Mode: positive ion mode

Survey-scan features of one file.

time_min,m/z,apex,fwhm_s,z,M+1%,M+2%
5.07,111.983,2.0e1,8,-,-,-
5.10,509.115,8.8e1,3,-,-,-
5.10,348.080,2.4e1,4,-,-,-
5.11,448.175,5.7e1,3,-,-,-
5.11,407.185,2.1e1,4,-,-,-
5.12,442.218,8.5e1,3,-,-,-
5.12,163.055,5.5e1,3,-,-,-
5.12,425.190,4.3e1,4,-,-,-
5.12,103.036,1.8e1,3,-,-,-
5.12,113.964,5.2e1,7,-,-,-
5.12,127.035,4.7e1,3,-,-,-
5.13,570.178,3.9e1,6,-,-,-
5.13,358.259,3.2e1,4,-,-,-
5.17,112.011,2.5e1,9,-,-,-
5.18,588.307,4.4e1,3,-,-,-
5.18,799.149,8.9e1,3,-,-,-
5.19,601.157,4.8e1,4,-,-,-
5.20,477.274,5.2e1,4,-,-,-
5.20,128.951,5.1e1,12,-,-,-
5.20,297.212,5.0e1,2,-,-,-
5.20,433.098,4.9e1,4,-,-,-
5.20,186.955,3.3e1,7,-,-,-
5.22,357.124,3.6e1,3,-,-,-
5.23,393.180,4.8e1,3,-,-,-
5.23,351.069,2.9e1,4,-,-,-
5.23,209.147,7.3e1,3,-,-,-
5.23,416.252,2.9e1,3,-,-,-
5.23,191.138,2.8e1,3,-,-,-
5.24,401.147,6.6e1,6,-,-,-
5.25,105.031,3.9e1,3,-,-,-
5.27,149.024,3.8e1,2,-,-,-
5.27,877.150,2.4e1,3,-,-,-
5.27,863.166,1.8e1,3,-,-,-
5.29,163.035,1.8e1,3,-,-,-
5.29,772.219,3.2e1,5,-,-,-
5.29,497.119,2.6e1,4,-,-,-
5.30,330.064,2.6e1,3,-,-,-
5.30,741.178,1.9e1,4,-,-,-
5.31,757.182,6.2e1,3,-,-,-
5.31,592.033,5.8e1,5,-,-,-
5.31,525.108,4.9e1,3,-,-,-
5.31,1530.256,3.4e1,3,-,-,-
5.31,1241.365,2.6e1,3,-,-,-
5.31,523.227,2.0e1,4,-,-,-
5.32,592.044,5.7e1,5,-,-,-
5.33,565.152,2.9e1,3,-,-,-
5.34,469.037,4.6e1,5,-,-,-
5.35,351.060,6.2e1,4,-,-,-
5.36,133.097,6.6e1,4,-,-,-
5.36,993.262,5.3e1,3,1,34,-
5.37,195.130,7.3e1,4,-,-,-
5.37,141.957,3.9e1,16,-,-,-
5.39,186.952,3.3e1,12,-,-,-
5.39,521.217,2.2e1,7,-,-,-
5.40,835.235,7.1e1,4,1,44,30
5.41,835.250,6.8e1,5,-,-,-
5.41,130.965,5.8e1,8,-,-,-
5.41,128.949,5.5e1,33,-,-,-
5.42,520.216,7.4e1,6,-,-,-
5.42,449.100,2.5e1,4,-,-,-
5.44,112.013,2.1e1,15,-,-,-
5.45,141.955,3.9e1,11,-,-,-
5.46,261.067,3.3e1,3,-,-,-
5.46,492.100,2.0e1,4,-,-,-
5.47,491.108,3.3e1,4,-,-,-
5.49,392.252,4.3e1,5,-,-,-
5.50,509.121,4.6e1,7,-,-,-
5.50,741.195,2.8e1,3,-,-,-
5.50,845.172,2.3e1,4,-,-,-
5.52,773.236,4.4e1,3,-,-,-
5.52,711.178,3.7e1,4,-,-,-
5.53,760.198,5.4e1,3,-,-,-
5.53,771.191,4.3e1,5,-,-,-
5.53,963.260,4.3e1,4,-,-,-
5.55,755.248,8.7e1,4,-,-,-
5.55,761.191,3.9e1,4,-,-,-
5.55,680.181,2.0e1,4,-,-,-
5.55,115.966,1.8e1,5,-,-,-
5.56,835.243,7.1e1,4,-,-,-
5.56,592.187,5.0e1,4,-,-,-
5.57,317.238,5.8e1,4,-,-,-
5.58,557.147,7.4e1,4,-,-,-
5.58,285.162,3.4e1,4,-,-,-
5.58,666.202,3.3e1,3,-,-,-
5.59,433.233,3.7e1,5,-,-,-
5.61,796.283,2.2e1,4,-,-,-
5.61,497.199,3.7e1,2,-,-,-
5.63,401.155,2.9e1,3,-,-,-
5.63,757.211,2.2e1,4,-,-,-
5.65,720.207,7.5e1,5,-,-,-
5.66,249.107,3.1e1,4,-,-,-
5.66,186.948,3.0e1,5,-,-,-
5.66,112.013,2.5e1,18,-,-,-
5.67,804.209,3.9e1,3,-,-,-
5.67,297.212,2.0e1,3,-,-,-
5.68,766.272,3.8e1,5,-,-,-
5.68,110.015,2.3e1,7,-,-,-
5.69,111.979,2.0e1,8,-,-,-
5.70,405.116,4.9e1,4,-,-,-
5.70,739.180,3.3e1,4,-,-,-
